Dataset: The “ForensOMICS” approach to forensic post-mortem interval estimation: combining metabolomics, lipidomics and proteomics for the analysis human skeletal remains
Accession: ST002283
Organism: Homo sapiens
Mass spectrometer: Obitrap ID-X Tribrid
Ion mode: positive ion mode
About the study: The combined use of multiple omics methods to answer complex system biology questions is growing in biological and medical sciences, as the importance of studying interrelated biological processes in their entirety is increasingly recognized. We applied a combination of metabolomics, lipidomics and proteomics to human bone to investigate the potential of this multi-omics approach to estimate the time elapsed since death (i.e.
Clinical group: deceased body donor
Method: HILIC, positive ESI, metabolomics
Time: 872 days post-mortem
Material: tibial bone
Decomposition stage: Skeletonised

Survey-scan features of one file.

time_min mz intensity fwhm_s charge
2.27 320.258 2.9e5 3 -
2.27 153.127 2.3e5 3 -
2.27 424.379 2.3e5 6 -
2.27 174.112 2.2e5 5 -
2.27 474.357 2.0e5 8 -
2.27 430.243 1.4e5 3 -
2.27 816.639 1.3e5 9 -
2.27 858.600 1.2e5 5 -
2.28 476.373 2.1e5 5 -
2.28 337.211 1.0e5 6 -
2.29 412.342 5.9e5 3 -
2.29 350.232 5.8e5 5 1
2.29 700.478 5.5e5 6 1
2.29 163.111 4.3e5 5 -
2.29 715.153 4.2e5 4 3
2.29 601.438 4.2e5 6 2
2.29 270.170 3.5e5 5 -
2.29 557.412 3.2e5 25 2
2.29 560.466 2.7e5 3 -
2.29 558.450 2.4e5 6 -
2.29 432.332 2.4e5 3 -
2.29 203.110 2.3e5 3 -
2.29 391.210 2.3e5 16 -
2.29 904.692 2.2e5 8 -
2.29 337.248 2.2e5 5 -
2.29 417.225 2.1e5 9 -
2.29 535.901 2.0e5 4 -
2.29 860.665 2.0e5 6 -
2.29 399.218 2.0e5 9 -
2.29 370.229 1.9e5 12 -
2.29 514.389 1.8e5 6 -
2.29 356.206 1.6e5 6 -
2.29 505.891 1.4e5 15 -
2.29 182.117 1.4e5 4 -
2.29 302.207 1.4e5 3 -
2.29 621.392 1.4e5 3 -
2.29 330.235 1.3e5 8 -
2.29 392.279 1.3e5 5 -
2.29 668.482 1.3e5 5 -
2.29 361.204 1.3e5 7 -
2.29 382.258 1.2e5 7 -
2.29 663.452 1.2e5 12 -
2.29 643.405 1.2e5 7 -
2.29 438.379 1.1e5 9 -
2.29 618.435 1.1e5 10 -
2.29 343.211 9.4e4 5 -
2.29 430.280 9.0e4 5 -
2.29 300.201 8.7e4 5 -
2.30 516.404 5.4e5 7 1
2.30 410.363 5.3e5 6 1
2.30 739.507 4.9e5 5 3
2.30 701.147 3.7e5 5 -
2.30 462.358 3.2e5 9 -
2.30 726.523 3.1e5 5 -
2.30 383.335 2.5e5 11 -
2.30 472.399 2.5e5 6 -
2.30 134.063 2.4e5 3 -
2.30 616.458 2.4e5 6 -
2.30 364.284 2.2e5 6 -
2.30 792.562 2.1e5 4 -
2.30 360.274 1.8e5 4 -
2.30 772.613 1.7e5 3 -
2.30 267.120 1.6e5 5 -
2.30 734.520 1.5e5 7 -
2.30 299.184 1.4e5 6 -
2.30 390.227 1.2e5 9 -
2.30 267.179 1.2e5 5 -
2.30 343.193 1.1e5 5 -
2.30 483.376 1.1e5 5 -
2.30 280.235 9.3e4 5 -
2.31 258.279 3.2e5 3 -
2.31 228.268 3.1e5 3 -
2.31 480.331 2.5e5 5 -
2.31 753.848 2.0e5 5 3
2.31 306.242 1.9e5 2 -
2.31 456.405 1.7e5 3 -
2.31 146.117 1.6e5 5 -
2.31 283.263 1.2e5 18 -
2.31 696.435 1.0e5 10 -
2.31 384.296 9.9e4 9 -
2.31 328.266 6.9e4 4 -
2.32 275.139 3.6e5 5 -
2.32 256.190 2.7e5 8 -
2.33 114.091 6.2e5 5 -
2.33 430.298 4.6e5 4 1
2.33 562.445 2.0e5 10 -
2.33 328.248 2.0e5 8 -
2.33 530.419 9.1e4 7 -
2.33 415.317 7.1e4 2 -
2.34 167.081 1.1e5 2 -
2.34 367.269 1.1e5 15 -
2.35 251.185 6.3e4 13 -
2.35 422.290 5.9e4 5 -
2.36 365.280 5.7e5 5 1
2.36 194.117 4.7e5 7 -
2.36 518.419 4.7e5 5 1
2.36 273.144 2.0e5 4 -
2.36 334.237 1.6e5 9 -
2.36 463.361 1.4e5 5 -
2.36 359.262 1.0e5 5 -
